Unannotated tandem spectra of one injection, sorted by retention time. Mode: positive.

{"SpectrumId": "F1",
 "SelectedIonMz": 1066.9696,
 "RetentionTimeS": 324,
 "mz": [432.9912, 514.9653, 597.0026, 656.9424, 738.9284, 738.9704, 739.0048, 739.0544, 820.9599, 820.9921, 902.9749, 984.9738, 1006.9163, 1007.0323],
 "height": [33, 33, 33, 33, 33, 33, 67, 67, 67, 100, 67, 67, 67, 67]}

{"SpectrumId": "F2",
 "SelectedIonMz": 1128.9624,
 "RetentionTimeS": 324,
 "mz": [785.0049, 800.9319, 800.9955, 866.9841, 882.9077, 882.9537, 882.9912, 948.9604, 949.0037, 964.9616, 965.0096, 1046.9110, 1046.9292, 1047.0020],
 "height": [25, 25, 25, 25, 25, 63, 25, 25, 51, 100, 63, 38, 51, 77]}

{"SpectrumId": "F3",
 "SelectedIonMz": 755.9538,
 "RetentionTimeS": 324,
 "mz": [128.9539, 186.9951, 268.9822, 268.9915, 284.9723, 292.9432, 344.9646, 345.9937, 374.9595, 427.9910, 450.0035, 508.9877, 531.0427, 674.2495],
 "height": [67, 100, 67, 100, 33, 100, 33, 33, 33, 33, 33, 33, 33, 33]}

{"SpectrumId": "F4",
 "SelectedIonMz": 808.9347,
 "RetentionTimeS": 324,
 "mz": [268.9937, 292.9577, 398.9194, 432.9942, 480.9166, 515.0099, 538.9832, 562.9182, 562.9648, 620.9706, 644.9249, 644.9642, 726.8994, 726.9600],
 "height": [40, 20, 40, 40, 60, 40, 40, 80, 60, 40, 80, 100, 60, 60]}

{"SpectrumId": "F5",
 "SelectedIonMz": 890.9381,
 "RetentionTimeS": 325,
 "mz": [268.9868, 480.9042, 480.9227, 538.9603, 538.9897, 562.9282, 562.9515, 644.9285, 644.9677, 702.9735, 726.9373, 808.9214, 808.9454, 808.9694],
 "height": [15, 15, 15, 22, 15, 56, 30, 100, 97, 22, 90, 46, 30, 47]}

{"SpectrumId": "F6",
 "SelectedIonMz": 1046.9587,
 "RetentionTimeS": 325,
 "mz": [702.9586, 718.9311, 784.9498, 785.0010, 800.9160, 800.9399, 800.9677, 801.0035, 866.9551, 882.9453, 882.9954, 948.9517, 964.9573, 1046.9611],
 "height": [36, 36, 60, 48, 48, 64, 99, 60, 36, 100, 93, 36, 60, 36]}

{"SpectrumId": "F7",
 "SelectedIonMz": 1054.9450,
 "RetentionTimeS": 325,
 "mz": [515.0226, 644.9320, 644.9642, 726.9107, 726.9373, 808.9094, 808.9574, 890.8840, 890.9302, 890.9889, 891.0141, 931.9471, 972.9225, 1054.9377],
 "height": [14, 20, 14, 14, 27, 34, 40, 27, 100, 27, 20, 20, 56, 50]}

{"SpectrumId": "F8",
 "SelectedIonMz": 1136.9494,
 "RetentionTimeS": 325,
 "mz": [433.0117, 644.9285, 726.9221, 726.9562, 808.9015, 808.9374, 808.9734, 890.8925, 890.9344, 890.9931, 972.9269, 973.0015, 1054.9879, 1136.9426],
 "height": [12, 12, 12, 12, 12, 18, 12, 18, 57, 33, 100, 55, 97, 72]}

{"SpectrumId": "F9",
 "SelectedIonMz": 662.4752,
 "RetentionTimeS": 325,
 "mz": [104.9952, 128.9508, 187.0049, 187.9920, 269.0009, 269.0171, 269.9952, 292.9532, 292.9724, 374.9653, 398.9085, 562.9487, 644.9362, 645.9358],
 "height": [44, 29, 44, 14, 100, 21, 14, 14, 14, 14, 14, 29, 36, 22]}

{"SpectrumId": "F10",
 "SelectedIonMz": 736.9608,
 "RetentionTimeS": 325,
 "mz": [128.9540, 244.9493, 268.9986, 292.9483, 292.9676, 326.0485, 408.9399, 408.9825, 432.9975, 433.0238, 490.9191, 490.9720, 512.9237, 572.9820],
 "height": [20, 20, 80, 40, 40, 20, 80, 40, 40, 40, 40, 100, 40, 40]}

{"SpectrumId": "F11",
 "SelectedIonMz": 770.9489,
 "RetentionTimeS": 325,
 "mz": [268.9963, 269.0171, 456.9643, 515.0231, 524.9534, 538.9576, 538.9673, 606.9844],
 "height": [50, 50, 100, 50, 50, 50, 100, 100]}

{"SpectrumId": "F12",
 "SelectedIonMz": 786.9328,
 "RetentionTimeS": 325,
 "mz": [292.9507, 456.9553, 456.9854, 458.9641, 480.9293, 480.9478, 539.9791, 540.9494, 540.9755, 562.9087, 562.9286, 622.9863, 644.9112, 644.9469],
 "height": [39, 39, 39, 55, 49, 39, 39, 55, 100, 39, 39, 39, 49, 49]}

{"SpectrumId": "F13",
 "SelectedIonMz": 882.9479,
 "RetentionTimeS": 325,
 "mz": [104.9895, 268.9986, 292.9579, 433.0180, 472.9198, 472.9351, 514.9976, 538.9804, 554.9322, 620.9642, 636.9388, 636.9814, 718.9355, 800.9287],
 "height": [40, 40, 40, 40, 40, 40, 40, 60, 60, 40, 80, 100, 80, 60]}

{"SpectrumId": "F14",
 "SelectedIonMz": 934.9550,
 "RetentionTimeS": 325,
 "mz": [268.9917, 433.0121, 515.0008, 515.0359, 530.9816, 538.9445, 620.9922, 688.9724, 702.9816, 770.9154, 771.0130, 784.9978, 852.9658, 852.9904],
 "height": [50, 25, 25, 25, 25, 25, 100, 50, 100, 50, 50, 50, 50, 100]}

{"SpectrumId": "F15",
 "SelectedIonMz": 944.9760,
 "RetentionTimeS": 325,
 "mz": [186.9953, 268.9940, 284.9631, 366.9757, 432.9829, 433.0121, 448.9672, 448.9850, 514.9689, 514.9880, 531.0010, 866.9642, 867.0097, 882.9503],
 "height": [33, 33, 67, 33, 100, 100, 67, 67, 33, 33, 67, 67, 67, 67]}

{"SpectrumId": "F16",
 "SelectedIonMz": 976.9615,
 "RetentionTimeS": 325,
 "mz": [186.9914, 186.9991, 268.9733, 268.9986, 269.0125, 351.0176, 432.9946, 433.0092, 515.0263, 649.0216, 812.9719, 834.9183, 853.9264, 854.4357],
 "height": [25, 25, 25, 100, 25, 25, 75, 25, 25, 25, 50, 25, 25, 25]}

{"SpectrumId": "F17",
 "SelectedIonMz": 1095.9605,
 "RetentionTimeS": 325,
 "mz": [268.9963, 931.9780, 932.0381, 972.9191, 972.9454, 973.0112, 1013.9302, 1013.9615, 1013.9883, 1014.0107, 1014.5119, 1054.9204, 1054.9569, 1054.9935],
 "height": [60, 60, 40, 40, 40, 60, 100, 80, 40, 40, 40, 60, 40, 40]}

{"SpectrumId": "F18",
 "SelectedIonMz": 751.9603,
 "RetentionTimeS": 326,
 "mz": [120.9642, 186.9895, 202.9761, 269.0032, 284.9655, 504.8846, 506.0409, 660.8783, 726.9872],
 "height": [50, 100, 50, 50, 50, 50, 50, 50, 50]}

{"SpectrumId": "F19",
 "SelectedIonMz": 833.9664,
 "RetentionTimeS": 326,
 "mz": [186.9876, 202.9761, 268.9963, 269.0193, 284.9631, 292.9483, 292.9652, 342.0350, 374.9626, 432.9887, 538.9380, 538.9902, 587.9050, 620.9712],
 "height": [67, 67, 100, 33, 100, 33, 33, 67, 33, 33, 67, 33, 33, 67]}

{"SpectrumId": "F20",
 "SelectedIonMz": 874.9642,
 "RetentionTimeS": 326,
 "mz": [104.9909, 186.9876, 268.9940, 269.0125, 269.0263, 284.9679, 284.9892, 432.9829, 448.9791, 449.0029, 464.9594, 515.0104, 546.9470, 546.9601],
 "height": [20, 20, 100, 40, 20, 60, 20, 20, 40, 20, 20, 40, 40, 40]}

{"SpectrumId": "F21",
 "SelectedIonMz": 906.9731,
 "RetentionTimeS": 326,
 "mz": [269.0009, 432.9799, 433.0121, 578.9444, 578.9613, 578.9883, 660.9253, 660.9434, 660.9722, 742.9339, 742.9760, 743.0143, 824.9233, 824.9879],
 "height": [50, 25, 50, 50, 50, 50, 100, 50, 75, 75, 75, 50, 50, 50]}

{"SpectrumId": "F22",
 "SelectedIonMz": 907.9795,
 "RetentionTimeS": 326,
 "mz": [104.9895, 187.0029, 268.9940, 432.9916, 433.0121, 515.0200, 620.9922, 702.9742, 703.0040, 743.9492, 743.9952, 784.9545, 784.9703, 867.0097],
 "height": [12, 19, 100, 12, 25, 15, 9, 15, 9, 9, 12, 9, 12, 9]}

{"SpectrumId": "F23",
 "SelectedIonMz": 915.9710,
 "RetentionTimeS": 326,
 "mz": [120.9580, 186.9972, 202.9661, 202.9841, 269.0032, 269.0171, 284.9584, 284.9821, 366.9730, 432.9975, 433.0267, 448.9672, 506.0504, 514.9944],
 "height": [25, 50, 50, 25, 100, 25, 75, 75, 25, 25, 25, 25, 25, 25]}

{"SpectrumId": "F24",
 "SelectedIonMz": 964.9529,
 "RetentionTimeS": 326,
 "mz": [554.9322, 554.9454, 620.9712, 636.9672, 702.9667, 703.0413, 718.9205, 718.9657, 784.9624, 784.9978, 800.9446, 866.9890, 882.9378, 882.9712],
 "height": [34, 45, 34, 68, 45, 34, 58, 84, 45, 34, 100, 45, 45, 61]}

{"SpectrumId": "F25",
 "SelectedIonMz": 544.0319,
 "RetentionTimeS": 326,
 "mz": [104.9909, 134.0246, 186.9952, 187.0125, 216.0325, 268.9962, 269.0054, 269.0216, 298.0378, 298.0572, 326.9548, 408.9625, 490.9563, 512.9395],
 "height": [33, 100, 67, 67, 33, 67, 33, 33, 67, 67, 67, 33, 33, 67]}

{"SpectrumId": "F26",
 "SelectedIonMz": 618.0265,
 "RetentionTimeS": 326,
 "mz": [104.9923, 128.9571, 186.9971, 202.9600, 202.9741, 269.0031, 284.9868, 290.0285, 292.9531, 312.0038, 363.9883, 372.0458, 393.9841, 476.0204],
 "height": [100, 33, 100, 33, 67, 100, 33, 67, 33, 67, 33, 33, 33, 67]}

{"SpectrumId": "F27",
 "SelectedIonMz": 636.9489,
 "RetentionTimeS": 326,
 "mz": [144.9276, 186.9952, 226.9886, 268.9870, 292.9651, 308.9261, 390.9358, 390.9636, 390.9913, 391.0136, 413.0449, 456.9642, 472.9380, 472.9686],
 "height": [60, 24, 36, 24, 60, 100, 36, 24, 24, 24, 24, 24, 24, 24]}

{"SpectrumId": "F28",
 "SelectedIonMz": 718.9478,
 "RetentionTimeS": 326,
 "mz": [268.9916, 292.9507, 292.9675, 308.9162, 308.9286, 374.9625, 374.9734, 390.9330, 390.9774, 391.0024, 456.9612, 472.9196, 472.9349, 495.0374],
 "height": [36, 54, 36, 71, 100, 36, 36, 54, 36, 36, 36, 54, 54, 54]}

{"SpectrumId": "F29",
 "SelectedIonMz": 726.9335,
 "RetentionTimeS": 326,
 "mz": [104.9865, 128.9476, 128.9555, 186.9971, 234.9111, 269.0054, 292.9579, 316.9277, 398.9280, 480.9261, 562.9352, 644.9396, 644.9788, 644.9967],
 "height": [4, 7, 4, 7, 4, 18, 4, 51, 72, 100, 56, 26, 7, 7]}

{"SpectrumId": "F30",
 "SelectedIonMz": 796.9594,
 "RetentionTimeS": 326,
 "mz": [104.9894, 128.9555, 186.9971, 268.9916, 292.9554, 292.9747, 408.9653, 490.9407, 515.0103, 517.0245, 559.1274, 562.9018, 562.9452, 572.9448],
 "height": [30, 30, 74, 100, 45, 30, 15, 15, 15, 15, 15, 15, 15, 15]}

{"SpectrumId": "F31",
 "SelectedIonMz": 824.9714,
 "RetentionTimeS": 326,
 "mz": [186.9914, 269.0031, 292.9434, 374.9652, 496.9307, 496.9777, 562.9185, 578.8901, 578.9409, 578.9747, 601.0958, 644.9360, 660.9214, 660.9432],
 "height": [33, 67, 33, 33, 67, 67, 33, 33, 100, 100, 33, 33, 67, 33]}

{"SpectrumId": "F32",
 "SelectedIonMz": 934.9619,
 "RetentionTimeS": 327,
 "mz": [524.9789, 538.9900, 539.0161, 606.9531, 606.9981, 620.9535, 688.9390, 688.9501, 688.9869, 702.9591, 770.9269, 770.9932, 784.9543, 784.9779],
 "height": [50, 50, 50, 50, 50, 50, 50, 50, 50, 50, 50, 50, 50, 100]}

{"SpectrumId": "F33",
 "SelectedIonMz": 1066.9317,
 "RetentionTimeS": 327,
 "mz": [268.9985, 269.0146, 515.0038, 596.9789, 694.9901, 738.9556, 739.0244, 760.9593, 820.9685, 984.9215, 984.9612, 1006.8947, 1006.9705, 1025.9436],
 "height": [50, 50, 50, 50, 25, 25, 25, 50, 50, 100, 50, 50, 50, 50]}

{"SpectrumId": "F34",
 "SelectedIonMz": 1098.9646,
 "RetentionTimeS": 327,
 "mz": [268.9870, 852.9491, 866.9722, 867.0466, 934.9359, 934.9530, 934.9831, 935.0046, 948.9739, 1016.9166, 1017.0062, 1098.9482],
 "height": [20, 20, 20, 20, 40, 40, 100, 60, 40, 40, 40, 20]}

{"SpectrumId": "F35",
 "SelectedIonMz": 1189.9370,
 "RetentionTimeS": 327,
 "mz": [269.0124, 515.0007, 984.9568, 1026.0021, 1066.8936, 1066.9441, 1067.4445, 1107.9058, 1107.9713, 1108.0134, 1129.8801, 1148.9006, 1148.9722, 1189.9227],
 "height": [33, 33, 33, 67, 33, 33, 33, 67, 67, 33, 33, 100, 67, 67]}

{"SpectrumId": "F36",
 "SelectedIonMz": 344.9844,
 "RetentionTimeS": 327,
 "mz": [104.9909, 118.9695, 120.9796, 142.9719, 162.9941, 163.0103, 180.9704, 181.0120],
 "height": [100, 25, 25, 25, 100, 50, 25, 50]}

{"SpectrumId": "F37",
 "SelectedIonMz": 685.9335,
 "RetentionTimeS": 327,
 "mz": [104.9909, 128.9571, 176.0589, 186.9952, 194.0239, 268.9893, 269.0100, 282.9857, 292.9579, 358.0157, 358.0476, 380.0216, 586.9342, 668.9040],
 "height": [75, 100, 25, 50, 25, 75, 75, 25, 50, 25, 25, 25, 50, 75]}

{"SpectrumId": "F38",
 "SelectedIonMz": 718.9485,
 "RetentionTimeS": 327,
 "mz": [144.9276, 186.9856, 186.9991, 292.9603, 308.9261, 374.9543, 390.9274, 456.9492, 456.9612, 456.9942, 472.9410, 472.9594, 538.9574, 554.9552],
 "height": [12, 12, 12, 49, 100, 37, 37, 25, 25, 25, 71, 49, 25, 25]}

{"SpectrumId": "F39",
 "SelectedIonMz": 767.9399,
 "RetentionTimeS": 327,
 "mz": [104.9923, 128.9492, 186.9933, 268.9985, 292.9386, 358.0210, 521.9022, 521.9953, 522.0339, 603.9346, 604.1763, 750.8833],
 "height": [50, 50, 25, 100, 50, 25, 25, 25, 25, 50, 25, 25]}

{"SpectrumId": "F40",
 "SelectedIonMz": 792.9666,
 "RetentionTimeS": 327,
 "mz": [120.9672, 186.9933, 202.9741, 268.9939, 269.0124, 270.0043, 284.9678, 284.9891, 300.9512, 351.0044, 366.9864, 448.9819, 464.9501, 465.0834],
 "height": [25, 50, 75, 100, 50, 25, 100, 25, 25, 25, 25, 50, 75, 75]}

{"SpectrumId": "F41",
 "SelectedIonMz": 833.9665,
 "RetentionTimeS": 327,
 "mz": [104.9909, 120.9657, 186.9894, 202.9580, 202.9801, 268.9893, 268.9985, 284.9512, 284.9773, 284.9844, 292.9554, 308.9261, 433.0061, 448.9760],
 "height": [33, 33, 33, 33, 67, 67, 67, 33, 100, 33, 33, 33, 33, 33]}

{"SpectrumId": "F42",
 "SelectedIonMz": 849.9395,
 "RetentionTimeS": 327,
 "mz": [104.9938, 128.9507, 186.9914, 268.9893, 269.0100, 292.9482, 603.9622, 604.0554, 644.9324, 644.9539, 685.9326, 685.9804, 726.8998, 726.9491],
 "height": [33, 67, 67, 100, 33, 67, 33, 67, 67, 33, 67, 67, 67, 67]}

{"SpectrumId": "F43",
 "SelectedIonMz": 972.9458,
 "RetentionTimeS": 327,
 "mz": [268.9916, 292.9795, 562.9152, 562.9452, 644.8932, 644.9360, 644.9574, 726.8846, 726.9415, 767.9645, 808.9340, 849.9395, 890.9308, 931.9520],
 "height": [13, 7, 10, 10, 10, 29, 20, 13, 47, 7, 100, 31, 70, 10]}

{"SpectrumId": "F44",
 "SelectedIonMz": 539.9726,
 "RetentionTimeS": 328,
 "mz": [105.0008, 128.9521, 129.9594, 186.9872, 187.0102, 188.0089, 292.9670, 293.9684, 293.9997, 316.9297, 398.9245, 398.9442, 480.9530, 481.9643],
 "height": [11, 100, 22, 5, 11, 5, 45, 56, 11, 16, 11, 11, 11, 11]}

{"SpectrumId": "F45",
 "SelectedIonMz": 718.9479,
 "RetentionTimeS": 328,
 "mz": [128.9441, 144.9256, 186.9930, 254.9860, 292.9597, 308.9330, 308.9601, 374.9510, 374.9673, 390.9351, 456.9453, 472.9188, 472.9463, 554.9410],
 "height": [11, 23, 11, 11, 34, 100, 34, 23, 23, 57, 23, 46, 57, 46]}

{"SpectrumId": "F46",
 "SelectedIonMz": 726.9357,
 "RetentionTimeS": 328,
 "mz": [104.9993, 128.9521, 186.9968, 268.9958, 292.9646, 316.9121, 398.9245, 479.4226, 479.4564, 480.9222, 562.9308, 563.0375, 644.9099, 644.9527],
 "height": [5, 16, 8, 11, 8, 22, 76, 5, 5, 100, 67, 5, 14, 19]}

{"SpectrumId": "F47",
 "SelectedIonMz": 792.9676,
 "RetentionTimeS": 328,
 "mz": [104.9907, 120.9655, 128.9569, 186.9872, 202.9577, 268.9842, 269.0004, 284.9601, 284.9767, 292.9742, 300.9336, 350.9985, 448.9811, 530.9902],
 "height": [25, 25, 25, 50, 25, 75, 100, 50, 100, 50, 25, 25, 50, 75]}

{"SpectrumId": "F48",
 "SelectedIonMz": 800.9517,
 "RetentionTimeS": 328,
 "mz": [268.9980, 308.9156, 374.9482, 374.9646, 390.9240, 390.9434, 456.9724, 472.9372, 472.9586, 538.9532, 554.9410, 554.9675, 636.9340, 636.9659],
 "height": [80, 60, 40, 40, 60, 60, 40, 100, 60, 40, 80, 60, 60, 80]}

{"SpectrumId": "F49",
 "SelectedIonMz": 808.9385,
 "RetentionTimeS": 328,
 "mz": [104.9950, 128.9505, 186.9872, 268.9888, 292.9429, 316.9196, 316.9322, 398.9189, 480.9314, 562.9275, 644.9456, 685.9424, 726.9250, 808.9445],
 "height": [9, 9, 9, 19, 9, 9, 14, 19, 75, 100, 95, 9, 47, 9]}

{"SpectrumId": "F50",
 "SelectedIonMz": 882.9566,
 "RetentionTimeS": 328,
 "mz": [269.0027, 374.9781, 472.9616, 538.9760, 554.9178, 554.9410, 620.9804, 636.9375, 636.9517, 702.9802, 718.9077, 718.9340, 718.9491, 800.9390],
 "height": [28, 41, 41, 55, 55, 76, 55, 84, 69, 41, 69, 55, 100, 41]}

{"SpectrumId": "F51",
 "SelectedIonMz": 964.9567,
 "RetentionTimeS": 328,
 "mz": [268.9980, 554.9509, 620.9699, 636.9410, 636.9800, 702.9615, 718.9717, 784.9765, 785.0040, 785.0552, 800.9589, 867.0244, 882.9485, 883.0278],
 "height": [20, 26, 20, 47, 41, 26, 100, 45, 26, 20, 82, 20, 49, 20]}

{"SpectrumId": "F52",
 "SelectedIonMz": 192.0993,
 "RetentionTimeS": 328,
 "mz": [84.0829, 192.1003],
 "height": [40, 100]}

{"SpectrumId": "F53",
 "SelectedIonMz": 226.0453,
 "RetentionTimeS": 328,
 "mz": [102.0171],
 "height": [100]}

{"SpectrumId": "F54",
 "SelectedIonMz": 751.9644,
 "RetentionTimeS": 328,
 "mz": [104.9950, 120.9608, 186.9949, 202.9597, 268.9819, 268.9958, 284.9673, 284.9839, 292.9405, 292.9597, 342.0551, 424.0547, 587.8868, 726.9213],
 "height": [100, 33, 67, 67, 33, 100, 100, 100, 33, 33, 33, 33, 67, 67]}

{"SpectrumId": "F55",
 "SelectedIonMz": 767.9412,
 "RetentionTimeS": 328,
 "mz": [104.9878, 104.9936, 128.9553, 186.9795, 186.9930, 269.0027, 269.0165, 292.9550, 292.9742, 358.0204, 358.0550, 433.0024, 522.0233, 562.9142],
 "height": [50, 25, 100, 25, 50, 75, 50, 100, 25, 25, 25, 25, 50, 25]}

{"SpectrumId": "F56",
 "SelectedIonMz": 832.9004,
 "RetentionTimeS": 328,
 "mz": [128.9489, 187.0006, 268.9934, 269.0027, 504.8804, 504.9088, 586.8991, 586.9502, 668.8701, 668.8956, 668.9464, 750.8820, 750.9128, 750.9513],
 "height": [9, 9, 26, 9, 17, 26, 43, 17, 50, 100, 26, 35, 35, 26]}

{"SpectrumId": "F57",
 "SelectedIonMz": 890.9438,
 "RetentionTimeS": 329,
 "mz": [104.9936, 186.9910, 268.9888, 269.0027, 292.9550, 398.9217, 480.9006, 562.9341, 644.9313, 726.9023, 726.9478, 767.8891, 808.9205, 808.9485],
 "height": [12, 12, 18, 18, 12, 12, 12, 40, 80, 87, 100, 12, 44, 38]}

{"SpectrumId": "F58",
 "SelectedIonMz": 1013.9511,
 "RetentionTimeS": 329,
 "mz": [268.9911, 269.0119, 433.0200, 808.9245, 849.9297, 849.9543, 849.9994, 850.0403, 890.9124, 890.9501, 890.9963, 891.4158, 931.9075, 931.9761],
 "height": [24, 24, 24, 24, 100, 48, 36, 24, 36, 60, 48, 24, 48, 36]}

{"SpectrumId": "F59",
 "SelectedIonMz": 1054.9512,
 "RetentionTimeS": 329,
 "mz": [268.9888, 432.9966, 644.9527, 726.9175, 808.9005, 808.9405, 890.9669, 891.0173, 931.9332, 931.9718, 932.4523, 972.9258, 972.9697, 1054.9548],
 "height": [10, 10, 10, 18, 29, 60, 100, 13, 16, 13, 10, 80, 92, 37]}

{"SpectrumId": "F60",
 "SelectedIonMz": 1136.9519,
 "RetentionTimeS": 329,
 "mz": [269.0073, 726.9099, 726.9326, 808.8885, 808.9445, 808.9845, 890.9041, 890.9586, 972.9390, 972.9741, 973.0398, 1054.9365, 1095.9530, 1136.9556],
 "height": [13, 9, 9, 9, 21, 13, 17, 29, 100, 55, 13, 67, 13, 39]}

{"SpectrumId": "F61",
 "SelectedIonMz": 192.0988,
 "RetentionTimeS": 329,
 "mz": [192.1004],
 "height": [100]}

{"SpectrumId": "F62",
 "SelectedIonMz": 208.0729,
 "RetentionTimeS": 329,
 "mz": [208.0582, 208.0724],
 "height": [100, 100]}

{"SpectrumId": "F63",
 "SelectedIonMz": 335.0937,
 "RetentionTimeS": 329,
 "mz": [105.0008, 119.9969, 128.9505, 171.0218, 203.0538, 205.9838],
 "height": [100, 50, 100, 50, 100, 50]}

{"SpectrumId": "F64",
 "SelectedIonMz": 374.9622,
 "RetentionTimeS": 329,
 "mz": [128.9521],
 "height": [100]}

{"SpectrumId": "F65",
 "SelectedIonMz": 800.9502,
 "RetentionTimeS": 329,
 "mz": [292.9598, 308.9207, 308.9404, 374.9456, 390.9463, 456.9635, 472.9342, 538.9370, 538.9794, 554.9113, 554.9312, 554.9510, 636.9128, 636.9589],
 "height": [78, 39, 59, 39, 59, 39, 100, 39, 59, 39, 78, 97, 39, 39]}

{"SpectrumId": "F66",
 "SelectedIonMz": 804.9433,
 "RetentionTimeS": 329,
 "mz": [104.9893, 186.9949, 187.0064, 202.9557, 268.9797, 268.9935, 269.0027, 269.9924, 284.9863, 559.0767, 640.9799],
 "height": [50, 50, 100, 50, 50, 50, 100, 50, 100, 50, 50]}

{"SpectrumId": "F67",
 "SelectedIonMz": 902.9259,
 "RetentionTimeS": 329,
 "mz": [186.9968, 268.9797, 269.0073, 574.9268, 678.9421, 697.9039, 738.9163, 738.9468, 779.8864, 779.8982, 779.9257, 779.9492, 820.8988, 820.9149],
 "height": [25, 25, 50, 50, 50, 50, 75, 50, 50, 50, 100, 50, 50, 50]}

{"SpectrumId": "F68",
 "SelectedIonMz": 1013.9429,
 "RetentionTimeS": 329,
 "mz": [268.9889, 808.9127, 808.9367, 849.9177, 849.9668, 890.9252, 890.9545, 890.9839, 931.8734, 931.9163, 931.9548, 931.9977, 932.4654, 972.9348],
 "height": [53, 35, 53, 71, 35, 70, 88, 35, 35, 100, 88, 70, 35, 35]}

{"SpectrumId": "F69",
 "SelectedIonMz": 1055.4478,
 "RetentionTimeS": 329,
 "mz": [269.0027, 644.9350, 644.9564, 726.9063, 726.9366, 726.9783, 808.9647, 890.9336, 890.9545, 891.4705, 932.4311, 972.9129, 972.9524, 973.9608],
 "height": [75, 75, 75, 75, 75, 75, 100, 75, 100, 75, 75, 100, 100, 100]}

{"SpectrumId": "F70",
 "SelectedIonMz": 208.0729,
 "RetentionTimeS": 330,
 "mz": [208.0724, 208.1008],
 "height": [100, 50]}

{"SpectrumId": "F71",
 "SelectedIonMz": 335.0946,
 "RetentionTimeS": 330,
 "mz": [104.9907, 205.9778, 317.0773, 317.0948],
 "height": [100, 100, 100, 100]}

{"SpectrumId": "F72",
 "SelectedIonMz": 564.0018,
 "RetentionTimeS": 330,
 "mz": [104.9878, 128.9458, 153.9814, 153.9936, 186.9853, 186.9930, 235.9889, 268.9958, 316.9172, 316.9422, 317.9161, 317.9888, 399.9272, 422.8778],
 "height": [8, 16, 16, 24, 16, 8, 50, 32, 32, 24, 16, 100, 16, 16]}

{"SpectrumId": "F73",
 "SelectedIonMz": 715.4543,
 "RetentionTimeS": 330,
 "mz": [104.9950, 128.9474, 128.9601, 186.9930, 268.9843, 269.0027, 269.0165, 270.0016, 292.9430, 292.9574, 292.9695, 293.9492, 668.8666, 685.3207],
 "height": [40, 40, 40, 100, 80, 40, 40, 40, 20, 60, 20, 20, 40, 40]}

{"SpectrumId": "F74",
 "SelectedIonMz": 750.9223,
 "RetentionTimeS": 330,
 "mz": [128.9505, 186.9949, 268.9981, 292.9815, 422.8923, 504.8552, 504.8742, 504.9026, 504.9184, 586.8856, 586.9299, 586.9469, 587.1682, 668.8739],
 "height": [40, 20, 40, 20, 40, 80, 60, 100, 20, 100, 60, 20, 20, 40]}

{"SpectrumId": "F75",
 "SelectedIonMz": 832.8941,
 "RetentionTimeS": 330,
 "mz": [128.9505, 268.9751, 268.9981, 292.9382, 504.8679, 504.8994, 586.9061, 668.9030, 668.9284, 709.8712, 750.8783, 750.8975, 750.9437, 832.8838],
 "height": [10, 5, 5, 5, 10, 15, 52, 100, 47, 10, 15, 20, 15, 10]}

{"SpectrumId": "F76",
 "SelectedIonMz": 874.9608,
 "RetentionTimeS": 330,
 "mz": [104.9864, 120.9593, 186.9949, 202.9657, 268.9981, 269.0143, 284.9626, 284.9839, 318.0063, 448.9872, 464.9494, 514.9839, 530.9579, 628.9620],
 "height": [33, 33, 33, 33, 100, 67, 67, 33, 33, 100, 33, 33, 67, 67]}

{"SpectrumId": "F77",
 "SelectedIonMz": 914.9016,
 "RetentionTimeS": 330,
 "mz": [186.9911, 268.9912, 433.0025, 586.8754, 586.9026, 587.0661, 668.8884, 668.9429, 750.8898, 750.9052, 750.9437, 832.8716, 832.9568, 885.4265],
 "height": [9, 9, 9, 17, 17, 9, 35, 17, 100, 35, 26, 43, 17, 17]}

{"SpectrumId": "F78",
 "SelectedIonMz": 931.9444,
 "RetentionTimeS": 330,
 "mz": [104.9921, 269.0004, 456.9455, 514.9967, 522.0459, 604.0303, 685.9683, 767.9243, 767.9866, 768.4385, 808.9087, 808.9886, 849.9094, 849.9668],
 "height": [33, 100, 33, 33, 67, 33, 33, 100, 67, 67, 67, 100, 67, 67]}

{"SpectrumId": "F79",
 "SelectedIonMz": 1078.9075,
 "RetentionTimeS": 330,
 "mz": [268.9866, 669.0520, 832.8797, 914.8489, 914.8745, 914.9127, 914.9382, 955.8983, 958.8636, 978.9842, 996.8632, 996.9253, 996.9652, 1078.9053],
 "height": [25, 25, 25, 50, 25, 75, 25, 25, 50, 25, 75, 100, 50, 50]}

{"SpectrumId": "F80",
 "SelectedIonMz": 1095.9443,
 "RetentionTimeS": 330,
 "mz": [268.9912, 768.0996, 849.9914, 931.8862, 931.9377, 931.9634, 931.9935, 972.9217, 972.9480, 972.9874, 1013.9417, 1013.9865, 1035.9585, 1054.9413],
 "height": [20, 20, 20, 40, 60, 20, 20, 60, 60, 40, 60, 100, 40, 40]}

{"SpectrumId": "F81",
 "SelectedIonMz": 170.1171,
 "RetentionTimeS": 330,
 "mz": [110.0554, 110.0687, 124.1093, 128.0666, 170.1154],
 "height": [7, 22, 7, 15, 100]}

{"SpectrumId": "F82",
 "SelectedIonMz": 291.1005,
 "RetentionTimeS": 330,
 "mz": [86.9889, 116.0039, 116.0100, 142.0659, 144.0053, 144.0155, 144.9275, 162.0196, 188.0728, 199.0869, 245.0944],
 "height": [50, 50, 100, 50, 100, 50, 50, 100, 50, 50, 100]}

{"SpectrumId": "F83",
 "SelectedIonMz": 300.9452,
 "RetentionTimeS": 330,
 "mz": [118.9648, 136.9360, 156.9831],
 "height": [100, 50, 50]}

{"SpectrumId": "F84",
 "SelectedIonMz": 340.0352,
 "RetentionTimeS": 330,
 "mz": [176.0253, 176.0663, 256.9693],
 "height": [100, 18, 9]}

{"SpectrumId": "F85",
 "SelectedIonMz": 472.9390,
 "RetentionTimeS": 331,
 "mz": [62.9818, 104.9952, 128.9555, 128.9651, 144.9275, 144.9411, 144.9800, 186.9971, 226.9886, 227.0140, 250.9366, 268.9961, 292.9529, 308.9359],
 "height": [24, 24, 61, 24, 100, 48, 36, 24, 97, 12, 12, 24, 24, 12]}

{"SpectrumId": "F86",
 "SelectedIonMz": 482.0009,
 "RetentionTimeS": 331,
 "mz": [104.9836, 128.9475, 153.9903, 186.9875, 187.0086, 234.9132, 234.9369, 235.9892, 268.9938, 316.9176, 317.9065, 317.9265, 317.9867, 318.0067],
 "height": [11, 32, 100, 11, 11, 21, 11, 71, 11, 32, 11, 11, 21, 11]}

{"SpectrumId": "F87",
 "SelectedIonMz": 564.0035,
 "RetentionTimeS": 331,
 "mz": [128.9491, 153.9903, 186.9951, 234.9067, 235.8985, 235.9913, 236.0108, 269.0007, 316.9126, 317.9065, 317.9366, 318.0017, 398.9363, 399.9193],
 "height": [9, 34, 17, 9, 9, 61, 26, 26, 43, 17, 17, 100, 9, 9]}

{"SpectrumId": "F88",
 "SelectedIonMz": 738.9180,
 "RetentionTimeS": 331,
 "mz": [104.9937, 128.9491, 136.9327, 176.0179, 186.9913, 187.0047, 269.0099, 292.9529, 374.9542, 411.1021, 492.9977, 514.9590, 551.9632, 574.9174],
 "height": [67, 100, 33, 33, 33, 33, 100, 33, 33, 67, 67, 33, 33, 100]}

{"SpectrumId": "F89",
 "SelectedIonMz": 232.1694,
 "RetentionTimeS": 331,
 "mz": [72.0809, 133.0778, 133.0908, 146.0530, 160.0704, 161.0801, 161.0997, 232.1709],
 "height": [8, 8, 8, 8, 16, 53, 8, 100]}

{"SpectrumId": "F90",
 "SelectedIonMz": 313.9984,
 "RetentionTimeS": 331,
 "mz": [149.9920],
 "height": [100]}

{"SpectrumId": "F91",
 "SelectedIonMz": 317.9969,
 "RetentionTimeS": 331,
 "mz": [104.9937, 153.9955],
 "height": [22, 100]}

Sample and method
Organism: Homo sapiens
Instrument: ABI Sciex 6600 TripleTOF
Material: Cultured cells
Genotype: wild type
Strain: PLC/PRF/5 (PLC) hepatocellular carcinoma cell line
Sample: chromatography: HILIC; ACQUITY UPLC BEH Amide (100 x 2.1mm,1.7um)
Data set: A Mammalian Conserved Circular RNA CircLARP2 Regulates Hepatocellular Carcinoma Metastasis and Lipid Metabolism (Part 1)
